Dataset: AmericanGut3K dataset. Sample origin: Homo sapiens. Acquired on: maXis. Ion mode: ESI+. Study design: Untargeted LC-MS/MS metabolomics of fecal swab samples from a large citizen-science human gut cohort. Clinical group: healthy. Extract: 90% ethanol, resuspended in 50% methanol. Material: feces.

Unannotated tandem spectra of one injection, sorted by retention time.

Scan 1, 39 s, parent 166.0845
(84.9602,74)
(103.0510,67)
(120.0788,999)
(124.0845,120)
(125.9835,57)
(131.0472,57)
(141.9765,48)
(145.9883,50)
(162.0066,156)
(166.0870,551)

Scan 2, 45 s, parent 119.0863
(118.0850,999)
(118.9684,64)
(119.0886,130)

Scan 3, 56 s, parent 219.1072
(103.0777,306)
(112.9906,306)
(130.9990,364)
(176.9501,376)
(194.9428,306)
(195.9456,317)
(205.9466,376)
(212.9489,435)
(217.1067,834)
(219.1075,999)

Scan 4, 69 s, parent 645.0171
(124.0451,388)
(147.8384,626)
(340.2847,432)
(390.8372,373)
(410.9855,403)
(420.8199,403)
(485.5040,642)
(534.5432,447)
(568.7941,507)
(645.0148,999)

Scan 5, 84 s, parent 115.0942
(96.0784,216)
(115.0916,999)

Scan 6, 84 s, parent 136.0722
(96.9909,65)
(136.0710,999)

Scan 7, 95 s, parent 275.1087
(97.9863,129)
(137.1325,76)
(144.0642,85)
(166.0836,76)
(189.0134,72)
(216.9770,120)
(231.0841,139)
(238.9536,85)
(239.9355,85)
(275.1062,999)

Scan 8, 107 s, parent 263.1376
(110.9692,32)
(151.0783,46)
(158.0037,39)
(164.9818,36)
(210.0699,51)
(240.0030,51)
(259.0053,34)
(261.1300,999)

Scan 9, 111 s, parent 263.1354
(133.0244,60)
(146.9892,41)
(158.0378,74)
(164.9998,38)
(218.0446,55)
(221.0424,45)
(221.9763,55)
(242.0837,64)
(261.1269,999)
(263.1346,290)

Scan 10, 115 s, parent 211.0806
(97.9912,48)
(122.0596,70)
(133.0851,51)
(149.0089,49)
(154.0593,59)
(156.9883,48)
(172.1129,48)
(186.9613,42)
(194.9594,49)
(211.0813,999)

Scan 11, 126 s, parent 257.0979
(148.0626,61)
(167.0332,90)
(182.0230,47)
(220.0559,105)
(226.0880,70)
(229.1625,61)
(249.0882,82)
(257.0976,999)

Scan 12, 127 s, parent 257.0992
(82.0615,96)
(140.0663,137)
(145.1021,107)
(182.0854,63)
(191.0126,74)
(196.0921,77)
(214.9225,104)
(238.0539,104)
(239.1428,66)
(257.0981,999)

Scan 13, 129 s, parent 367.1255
(163.0240,33)
(189.0455,51)
(233.0688,112)
(251.0767,124)
(277.0967,75)
(278.1030,45)
(321.1213,999)
(322.1255,56)
(323.1244,45)

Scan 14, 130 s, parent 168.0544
(84.9588,139)
(126.9679,71)
(135.0481,235)
(139.0564,76)
(143.9947,129)
(146.0431,81)
(148.0558,152)
(153.0878,83)
(160.0241,81)
(168.0534,999)

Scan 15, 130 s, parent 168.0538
(84.9574,222)
(107.9730,114)
(124.9985,51)
(126.0425,176)
(133.0525,77)
(139.0518,172)
(143.9964,211)
(148.0544,63)
(163.0314,61)
(168.0538,999)

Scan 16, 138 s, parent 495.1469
(174.8993,95)
(177.1083,95)
(194.9086,118)
(317.1691,89)
(350.8863,95)
(360.8053,102)
(442.0880,121)
(453.9112,105)
(493.1597,92)
(495.1469,999)

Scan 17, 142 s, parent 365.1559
(305.1583,80)
(363.1623,999)
(365.1596,121)

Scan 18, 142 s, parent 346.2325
(89.0584,461)
(133.0846,591)
(134.0871,48)
(177.1112,236)
(239.1506,50)
(283.1744,43)
(327.2006,999)
(328.2039,313)
(329.2060,50)
(344.2271,63)

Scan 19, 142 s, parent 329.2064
(89.0586,771)
(91.0610,31)
(133.0843,999)
(134.0863,63)
(177.1117,347)
(221.1380,87)
(239.1475,46)
(283.1735,45)
(327.2013,903)

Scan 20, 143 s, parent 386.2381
(86.0941,397)
(195.0568,370)
(196.0629,424)
(217.0756,493)
(270.1765,397)
(320.9476,397)
(345.1603,534)
(351.2748,397)
(363.1965,411)
(386.2343,999)

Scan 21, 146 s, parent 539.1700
(109.0999,96)
(195.0562,114)
(197.1148,108)
(232.8648,108)
(239.0848,117)
(419.2180,123)
(438.4518,96)
(503.1255,108)
(537.4125,96)
(539.1746,999)

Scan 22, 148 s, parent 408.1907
(130.0818,81)
(217.0780,78)
(229.0856,86)
(276.1171,76)
(326.8372,78)
(363.1640,130)
(374.9944,95)
(389.1860,84)
(390.8984,95)
(408.1907,999)

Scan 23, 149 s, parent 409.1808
(166.1341,45)
(225.0608,37)
(231.0508,37)
(307.3098,31)
(349.1881,32)
(407.1879,984)
(409.1842,999)

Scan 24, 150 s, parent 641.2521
(89.0581,222)
(133.0862,221)
(156.0098,100)
(177.1119,125)
(271.0339,74)
(272.0384,40)
(371.2288,999)
(372.2283,152)
(373.2304,33)

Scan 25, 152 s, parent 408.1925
(118.0833,33)
(159.0245,27)
(319.1281,31)
(327.9941,27)
(349.1829,622)
(350.1834,109)
(351.1880,79)
(361.9960,32)
(381.2118,33)
(408.1912,999)

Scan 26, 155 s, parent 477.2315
(177.1255,124)
(197.0131,111)
(249.0044,118)
(255.0447,152)
(265.1067,90)
(279.1087,114)
(434.7799,138)
(454.3494,100)
(474.0953,97)
(477.2349,999)

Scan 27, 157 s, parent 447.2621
(89.0585,379)
(103.0375,388)
(133.0846,316)
(177.1110,175)
(235.1158,131)
(383.2246,83)
(393.2050,189)
(429.2315,999)
(430.2383,203)
(447.2595,165)

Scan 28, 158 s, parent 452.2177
(393.2090,552)
(394.2126,117)
(452.2178,999)

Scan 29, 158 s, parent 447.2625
(87.0426,111)
(89.0585,372)
(103.0377,371)
(133.0850,175)
(177.1105,110)
(221.1380,87)
(235.1143,93)
(393.2101,171)
(429.2328,999)
(430.2379,290)

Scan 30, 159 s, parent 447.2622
(89.0573,164)
(103.0377,390)
(133.0863,213)
(191.0906,118)
(235.1186,118)
(279.1430,83)
(393.2077,86)
(429.2319,999)
(430.2348,244)
(447.2641,112)

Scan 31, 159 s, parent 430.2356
(89.0583,497)
(103.0369,109)
(133.0844,455)
(134.0872,42)
(177.1107,158)
(221.1409,50)
(283.1724,52)
(371.2275,63)
(415.2524,999)
(416.2548,83)

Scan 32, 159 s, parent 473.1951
(134.9971,75)
(176.0970,61)
(177.1135,108)
(221.0804,72)
(244.8421,75)
(255.0699,68)
(360.9589,72)
(434.2069,64)
(471.2101,68)
(473.1986,999)

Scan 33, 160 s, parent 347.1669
(121.0425,79)
(126.1321,86)
(140.0614,84)
(178.0649,70)
(184.1001,75)
(225.0220,98)
(246.0692,72)
(300.9671,82)
(345.1477,229)
(347.1689,999)

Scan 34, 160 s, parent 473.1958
(75.0269,121)
(89.0577,160)
(187.0002,142)
(345.2016,115)
(373.0397,89)
(373.1986,95)
(407.8924,95)
(422.9761,92)
(429.8445,89)
(473.1963,999)

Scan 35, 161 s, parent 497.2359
(256.0199,33)
(256.0792,33)
(301.0258,34)
(322.9119,31)
(411.9950,30)
(429.0501,29)
(435.0778,44)
(465.0866,30)
(495.2405,666)
(497.2362,999)

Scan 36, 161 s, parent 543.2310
(207.0535,136)
(251.0800,167)
(277.0966,116)
(298.0303,97)
(453.2011,127)
(497.2267,999)
(498.1851,123)
(498.2300,99)
(523.2714,155)
(541.2798,593)

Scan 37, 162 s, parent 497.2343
(437.2340,58)
(495.2408,999)
(497.2361,687)

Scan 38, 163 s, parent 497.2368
(437.2377,101)
(495.2405,999)
(497.2367,221)

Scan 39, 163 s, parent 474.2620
(89.0582,450)
(103.0374,42)
(133.0845,394)
(177.1106,170)
(221.1372,60)
(265.1665,31)
(415.2509,32)
(459.2793,999)
(460.2820,154)

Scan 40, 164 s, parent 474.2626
(89.0582,378)
(103.0373,46)
(131.0698,31)
(133.0848,441)
(177.1109,163)
(178.1150,30)
(221.1390,49)
(265.1628,37)
(459.2791,999)
(460.2800,145)

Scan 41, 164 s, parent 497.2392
(437.2367,96)
(495.2404,999)
(497.2394,105)

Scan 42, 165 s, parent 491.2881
(87.0429,100)
(89.0581,249)
(103.0374,353)
(133.0836,331)
(147.0651,236)
(177.1087,125)
(437.2366,361)
(473.2606,999)
(474.2649,212)
(491.2838,278)

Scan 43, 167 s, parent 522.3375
(89.0585,475)
(133.0844,493)
(177.1110,214)
(221.1364,60)
(265.1620,41)
(503.3058,969)
(504.3078,194)
(505.3133,42)
(520.3328,999)
(522.3367,66)

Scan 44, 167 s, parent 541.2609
(82.0484,25)
(140.0640,24)
(254.0132,25)
(426.1831,25)
(495.2408,40)
(500.0860,23)
(519.0819,24)
(539.2631,556)
(539.5920,32)
(541.2630,999)

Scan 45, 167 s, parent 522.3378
(89.0582,461)
(133.0846,477)
(177.1112,195)
(221.1362,66)
(265.1642,38)
(503.3053,999)
(504.3101,207)
(505.3120,49)
(520.3315,906)
(522.3373,64)

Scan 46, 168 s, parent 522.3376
(87.0423,51)
(89.0581,499)
(133.0846,514)
(177.1109,194)
(221.1375,54)
(503.3057,999)
(504.3088,179)
(505.3120,56)
(520.3317,939)
(522.3370,55)

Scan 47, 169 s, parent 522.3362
(87.0420,41)
(89.0585,498)
(133.0847,490)
(177.1105,204)
(221.1365,87)
(503.3048,962)
(504.3093,271)
(505.3103,45)
(520.3322,999)
(522.3392,46)

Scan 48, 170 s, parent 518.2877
(87.0423,97)
(89.0582,546)
(103.0387,151)
(133.0849,540)
(134.0883,74)
(147.0629,56)
(177.1109,259)
(221.1378,62)
(503.3074,999)
(504.3115,147)

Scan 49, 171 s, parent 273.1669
(114.1234,77)
(163.1456,105)
(186.9327,89)
(216.0399,102)
(224.9388,97)
(236.9903,102)
(254.2463,77)
(258.9438,72)
(271.1310,235)
(273.1669,999)

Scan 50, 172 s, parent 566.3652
(89.0584,248)
(133.0844,264)
(177.1106,115)
(221.1378,43)
(547.3318,580)
(548.3347,168)
(549.3387,30)
(564.3592,999)
(566.3660,67)

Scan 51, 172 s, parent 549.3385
(87.0424,78)
(89.0582,667)
(133.0845,857)
(177.1114,515)
(221.1367,152)
(265.1642,76)
(309.1905,75)
(503.3060,74)
(547.3328,999)
(549.3382,72)

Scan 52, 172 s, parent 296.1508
(89.0575,140)
(129.0504,128)
(167.0455,93)
(179.0664,99)
(203.0355,102)
(219.0186,90)
(270.0279,93)
(275.7458,105)
(294.1509,516)
(296.1508,999)

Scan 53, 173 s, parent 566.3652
(89.0583,352)
(133.0842,385)
(134.0867,37)
(177.1111,144)
(221.1356,43)
(547.3328,684)
(548.3348,165)
(549.3378,43)
(564.3584,999)
(566.3672,47)

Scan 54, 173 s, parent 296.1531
(120.0478,61)
(129.0519,114)
(133.0523,73)
(162.0617,71)
(163.0289,81)
(163.0629,87)
(195.0670,83)
(277.1079,67)
(294.1451,293)
(296.1517,999)

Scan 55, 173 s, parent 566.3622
(89.0583,314)
(133.0845,343)
(177.1108,157)
(221.1353,48)
(547.3318,638)
(548.3346,172)
(564.3594,999)
(566.3649,56)

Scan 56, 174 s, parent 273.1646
(102.0638,120)
(105.0325,49)
(124.0828,63)
(133.0827,40)
(142.0914,67)
(146.0836,58)
(153.9907,56)
(201.0818,46)
(238.1559,56)
(273.1663,999)

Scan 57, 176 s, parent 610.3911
(87.0422,45)
(89.0582,292)
(133.0842,290)
(177.1121,122)
(221.1389,50)
(591.3589,500)
(592.3616,84)
(593.3625,40)
(608.3847,999)
(610.3898,58)

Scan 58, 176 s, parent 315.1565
(89.0569,65)
(144.0770,73)
(166.0855,42)
(189.0448,43)
(207.0518,69)
(233.0656,108)
(251.0756,45)
(277.0918,67)
(293.1404,119)
(315.1562,999)

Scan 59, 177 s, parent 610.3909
(87.0428,36)
(89.0584,277)
(133.0844,288)
(177.1113,119)
(221.1358,31)
(591.3580,434)
(592.3613,102)
(608.3850,999)
(610.3893,57)

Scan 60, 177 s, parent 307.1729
(89.0583,999)
(133.0853,507)
(144.0760,397)
(166.0850,206)
(173.0652,141)
(177.1083,221)
(198.0444,126)
(296.6847,129)
(305.1588,154)
(307.1698,163)

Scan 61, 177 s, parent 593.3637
(87.0428,78)
(89.0586,785)
(133.0842,825)
(175.0975,65)
(177.1112,469)
(221.1373,189)
(265.1654,90)
(353.2155,62)
(591.3588,999)
(593.3643,67)

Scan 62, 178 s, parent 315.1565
(89.0584,44)
(133.0836,31)
(174.0723,14)
(189.0427,21)
(207.0521,28)
(233.0685,30)
(251.0821,39)
(277.0949,31)
(293.1422,62)
(315.1555,999)

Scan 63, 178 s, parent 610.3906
(89.0583,268)
(133.0846,243)
(177.1118,106)
(221.1353,37)
(591.3587,437)
(592.3624,134)
(608.3849,999)
(610.3914,66)

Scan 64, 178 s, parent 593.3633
(87.0413,58)
(89.0581,764)
(131.0703,66)
(133.0847,769)
(177.1109,410)
(221.1364,194)
(265.1624,103)
(309.1889,67)
(591.3586,999)
(593.3669,64)

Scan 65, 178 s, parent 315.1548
(89.0573,100)
(145.0153,66)
(207.0525,85)
(218.0989,71)
(233.0708,75)
(251.0786,214)
(271.1240,69)
(277.0895,59)
(293.1429,73)
(315.1580,999)

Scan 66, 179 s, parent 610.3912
(89.0582,306)
(90.0615,33)
(133.0848,371)
(177.1099,105)
(221.1358,47)
(591.3585,462)
(592.3622,116)
(608.3843,999)
(610.3923,87)

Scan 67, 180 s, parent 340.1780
(89.0591,28)
(91.0725,18)
(144.0748,16)
(177.0799,21)
(191.0834,16)
(193.0350,16)
(199.1239,16)
(235.0730,33)
(249.1605,19)
(340.1786,999)

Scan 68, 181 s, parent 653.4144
(87.0425,122)
(89.0582,582)
(133.0843,600)
(177.1110,377)
(221.1380,50)
(309.1905,50)
(635.3843,999)
(636.3869,335)
(637.3942,70)
(653.4135,954)

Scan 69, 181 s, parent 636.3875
(87.0421,91)
(89.0582,999)
(133.0846,982)
(134.0868,109)
(177.1106,543)
(221.1369,127)
(265.1627,119)
(309.1931,95)
(353.2150,106)
(636.3871,449)

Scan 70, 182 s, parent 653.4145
(87.0430,48)
(89.0581,536)
(131.0692,33)
(133.0844,642)
(177.1117,251)
(221.1373,55)
(635.3856,901)
(636.3883,312)
(637.3971,61)
(653.4167,999)

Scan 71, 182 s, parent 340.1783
(86.0621,14)
(89.0582,73)
(133.0845,32)
(177.1059,14)
(189.1074,19)
(220.8175,14)
(307.6735,14)
(337.6735,18)
(338.1694,46)
(340.1790,999)

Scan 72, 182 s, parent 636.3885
(89.0580,869)
(131.0722,63)
(133.0842,999)
(134.0890,77)
(175.0943,80)
(177.1111,610)
(221.1382,239)
(265.1657,109)
(309.1907,107)
(636.3865,374)

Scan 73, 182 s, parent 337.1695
(89.0580,157)
(133.0837,119)
(144.0748,78)
(166.0905,207)
(177.1100,75)
(188.1004,91)
(207.0531,77)
(251.0791,121)
(315.1600,71)
(337.1702,999)

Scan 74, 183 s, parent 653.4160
(89.0585,706)
(133.0845,796)
(134.0864,74)
(177.1114,284)
(221.1413,81)
(265.1627,50)
(635.3831,999)
(636.3882,227)
(637.3894,91)
(653.4167,927)

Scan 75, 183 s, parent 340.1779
(89.0582,78)
(134.0872,22)
(161.0717,20)
(177.0829,30)
(180.9074,20)
(194.1251,21)
(213.9815,24)
(271.0862,20)
(337.6664,53)
(340.1777,999)

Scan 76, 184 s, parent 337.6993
(89.0585,534)
(133.0845,999)
(144.0767,414)
(166.0898,471)
(233.0714,343)
(240.1138,375)
(251.0785,464)
(277.0972,547)
(293.1492,445)
(315.1588,394)

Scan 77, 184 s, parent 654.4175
(87.0433,68)
(89.0574,154)
(133.0853,169)
(177.1090,102)
(635.3825,331)
(636.3879,93)
(637.3911,57)
(652.3110,41)
(652.4100,999)
(654.4210,101)

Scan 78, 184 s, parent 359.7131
(89.0577,999)
(133.0847,518)
(144.0771,419)
(166.0892,590)
(177.1115,262)
(188.1001,519)
(210.1161,197)
(232.1283,216)
(251.0775,208)
(351.1983,762)

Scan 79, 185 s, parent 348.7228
(87.0410,113)
(89.0578,999)
(102.0661,290)
(133.0842,588)
(155.0961,185)
(177.1109,414)
(199.1251,212)
(221.1342,157)
(327.2108,120)
(347.1686,200)

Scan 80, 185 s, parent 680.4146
(87.0423,156)
(89.0577,977)
(131.0697,73)
(133.0840,999)
(177.1109,271)
(219.1228,76)
(221.1371,130)
(265.1626,86)
(309.1895,165)
(680.4126,525)

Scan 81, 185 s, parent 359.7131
(89.0584,724)
(133.0853,999)
(144.0762,675)
(166.0880,810)
(177.1078,246)
(188.1019,788)
(210.1143,641)
(254.1399,276)
(351.2017,735)
(351.7007,320)

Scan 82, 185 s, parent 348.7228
(89.0585,983)
(124.0792,176)
(133.0844,999)
(134.0891,163)
(144.0767,141)
(155.0997,176)
(164.1029,201)
(166.0874,132)
(177.1119,423)
(221.1371,296)

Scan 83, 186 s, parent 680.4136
(89.0576,497)
(131.0683,103)
(133.0836,999)
(175.0971,145)
(177.1105,347)
(283.1743,77)
(327.1964,84)
(371.2276,114)
(441.2629,82)
(680.4137,402)

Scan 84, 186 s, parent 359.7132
(89.0581,999)
(133.0848,573)
(144.0767,442)
(166.0884,570)
(177.1097,237)
(188.1032,582)
(210.1141,335)
(232.1298,240)
(337.1715,210)
(351.2008,470)

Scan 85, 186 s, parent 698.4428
(89.0587,266)
(133.0846,389)
(134.0876,30)
(177.1108,80)
(679.4117,316)
(680.4162,84)
(696.4389,999)
(698.4453,91)

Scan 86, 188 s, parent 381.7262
(89.0584,999)
(133.0849,974)
(144.0742,219)
(166.0870,777)
(188.1036,374)
(210.1149,289)
(221.1341,226)
(232.1278,269)
(251.0771,228)
(373.2164,770)

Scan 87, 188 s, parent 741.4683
(87.0437,101)
(89.0584,816)
(131.0692,86)
(133.0842,965)
(134.0874,184)
(177.1119,387)
(221.1395,100)
(723.4421,453)
(724.4544,188)
(741.4677,999)

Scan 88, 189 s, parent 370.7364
(89.0584,999)
(102.0663,129)
(133.0844,985)
(155.0979,132)
(177.1104,439)
(199.1235,232)
(221.1378,259)
(243.1452,137)
(362.2205,124)
(369.1770,153)

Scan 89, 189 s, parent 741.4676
(87.0430,74)
(89.0580,885)
(133.0838,834)
(134.0885,138)
(175.0916,79)
(177.1112,304)
(221.1324,73)
(723.4373,576)
(724.4410,118)
(741.4688,999)

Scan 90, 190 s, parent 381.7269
(89.0573,999)
(133.0844,592)
(144.0736,327)
(166.0899,327)
(177.1104,409)
(188.1012,199)
(210.1163,401)
(232.1261,211)
(362.7234,202)
(373.2076,446)

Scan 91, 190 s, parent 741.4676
(89.0578,999)
(133.0837,680)
(175.1063,61)
(177.1109,181)
(178.1164,68)
(221.1387,62)
(723.4396,560)
(724.4435,126)
(725.4338,119)
(741.4693,993)

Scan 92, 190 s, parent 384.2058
(89.0582,197)
(124.0850,47)
(144.0746,59)
(166.0909,48)
(177.1110,99)
(188.1004,47)
(221.1392,49)
(381.6969,108)
(382.1939,56)
(384.2054,999)

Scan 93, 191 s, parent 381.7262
(89.0583,999)
(103.0366,213)
(133.0847,335)
(144.0787,196)
(151.0682,120)
(166.0891,338)
(177.1134,255)
(188.1004,428)
(239.1514,130)
(373.2126,137)

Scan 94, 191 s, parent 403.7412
(89.0572,949)
(133.0859,999)
(144.0754,446)
(166.0885,444)
(177.1082,440)
(188.1046,327)
(210.1141,426)
(232.1304,333)
(254.1431,311)
(395.2279,505)

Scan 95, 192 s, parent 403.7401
(89.0583,999)
(133.0845,798)
(144.0745,336)
(166.0884,306)
(177.1110,314)
(188.1024,381)
(210.1149,395)
(221.1384,184)
(395.2258,470)
(395.7318,184)

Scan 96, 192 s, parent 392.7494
(89.0583,999)
(133.0839,979)
(144.0764,176)
(155.0992,312)
(166.0888,185)
(177.1118,474)
(199.1234,293)
(210.1168,145)
(221.1345,201)
(243.1496,186)

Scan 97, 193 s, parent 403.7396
(89.0582,911)
(133.0841,999)
(144.0755,308)
(166.0915,172)
(177.1102,273)
(188.1018,181)
(199.1257,237)
(221.1380,317)
(232.1261,279)
(395.2227,537)

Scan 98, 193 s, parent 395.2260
(89.0581,999)
(124.0789,199)
(133.0837,610)
(144.0748,353)
(166.0893,333)
(177.1092,435)
(188.1044,247)
(221.1401,183)
(308.1425,144)
(384.2270,150)

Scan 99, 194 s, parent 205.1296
(162.9769,58)
(163.9762,72)
(169.0709,46)
(178.1192,267)
(179.1283,66)
(187.1015,68)
(194.0666,37)
(196.1314,87)
(198.9721,50)
(205.1326,999)

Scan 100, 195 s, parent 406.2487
(80.0536,189)
(89.0585,853)
(102.0675,110)
(124.0790,156)
(133.0850,999)
(155.0967,299)
(177.1119,729)
(199.1262,211)
(221.1374,135)
(403.7126,121)

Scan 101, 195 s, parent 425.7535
(89.0581,869)
(133.0838,999)
(144.0766,265)
(166.0901,432)
(177.1120,304)
(188.1040,265)
(221.1388,202)
(232.1306,210)
(406.2532,217)
(417.2412,537)

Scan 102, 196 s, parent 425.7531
(89.0582,999)
(133.0846,798)
(144.0752,387)
(166.0905,456)
(177.1108,350)
(188.1022,358)
(232.1305,280)
(254.1399,166)
(417.2399,614)
(417.7414,225)

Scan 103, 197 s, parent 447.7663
(89.0580,999)
(133.0838,985)
(177.1110,473)
(210.1148,279)
(232.1281,507)
(265.1645,279)
(436.7717,341)
(437.2325,288)
(439.2566,821)
(439.7535,358)

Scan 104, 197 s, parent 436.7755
(89.0575,999)
(124.0801,251)
(133.0850,856)
(144.0749,301)
(155.0994,295)
(168.1035,193)
(177.1107,766)
(210.1168,258)
(221.1430,481)
(435.2261,872)

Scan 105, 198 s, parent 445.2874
(89.0582,969)
(133.0842,999)
(166.0904,462)
(177.1088,313)
(188.1040,265)
(221.1365,451)
(233.0750,552)
(428.2670,306)
(439.2566,608)
(443.2335,608)

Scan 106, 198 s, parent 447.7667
(89.0588,724)
(133.0849,999)
(166.0884,362)
(177.1105,577)
(188.1023,218)
(210.1159,282)
(221.1373,289)
(232.1277,336)
(439.2548,700)
(439.7520,334)

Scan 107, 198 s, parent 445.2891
(89.0582,999)
(133.0841,745)
(166.0897,452)
(177.1122,635)
(188.1019,529)
(221.1373,276)
(232.1283,423)
(233.0747,342)
(439.2600,490)
(443.2228,262)

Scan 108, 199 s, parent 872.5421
(89.0585,469)
(133.0852,879)
(177.1120,168)
(219.1244,221)
(540.8484,131)
(612.9990,121)
(623.2844,148)
(764.2089,124)
(855.5192,191)
(872.5474,999)

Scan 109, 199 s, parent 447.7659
(89.0577,569)
(133.0854,999)
(144.0773,230)
(166.0889,341)
(177.1119,599)
(188.1018,485)
(221.1362,260)
(232.1294,215)
(439.2564,822)
(439.7605,204)

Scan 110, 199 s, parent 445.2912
(89.0575,999)
(103.0372,251)
(133.0842,757)
(177.1142,257)
(243.1510,212)
(254.1399,309)
(277.0941,182)
(428.2678,309)
(428.7634,188)
(439.2530,303)

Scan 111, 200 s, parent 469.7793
(89.0582,999)
(133.0827,939)
(177.1117,500)
(188.1006,534)
(210.1167,445)
(221.1359,285)
(232.1256,323)
(254.1422,285)
(458.7861,274)
(461.2718,961)

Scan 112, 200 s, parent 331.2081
(149.0577,45)
(212.1156,33)
(227.2046,30)
(245.1377,31)
(255.0967,33)
(279.1216,34)
(284.9367,31)
(329.1526,33)
(329.1913,119)
(331.2088,999)

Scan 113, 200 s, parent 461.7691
(87.0417,232)
(89.0582,883)
(102.0680,120)
(133.0831,999)
(144.0752,146)
(166.0876,296)
(177.1120,401)
(188.1030,113)
(199.1252,156)
(232.1278,273)

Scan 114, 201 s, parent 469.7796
(89.0572,999)
(133.0838,767)
(155.0986,206)
(166.0883,185)
(177.1109,436)
(188.1026,223)
(210.1158,270)
(232.1281,145)
(461.2642,409)
(461.7663,507)

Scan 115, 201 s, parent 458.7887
(87.0399,172)
(89.0581,999)
(133.0845,823)
(144.0778,146)
(177.1047,318)
(199.1230,172)
(221.1405,180)
(232.1254,214)
(450.2749,144)
(457.2335,310)

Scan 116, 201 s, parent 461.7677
(87.0408,191)
(89.0573,999)
(133.0860,646)
(155.1007,215)
(166.0879,232)
(178.1100,187)
(188.1029,318)
(221.1399,203)
(232.1294,420)
(243.1521,195)

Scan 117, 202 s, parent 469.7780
(89.0573,946)
(133.0837,999)
(144.0727,359)
(166.0876,374)
(177.1104,764)
(188.1025,564)
(210.1153,395)
(232.1287,377)
(461.2640,615)
(461.7715,493)

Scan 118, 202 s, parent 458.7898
(89.0583,479)
(133.0850,999)
(144.0760,160)
(155.0949,305)
(166.0952,173)
(177.1091,722)
(199.1256,192)
(210.1161,194)
(221.1367,168)
(457.2348,264)
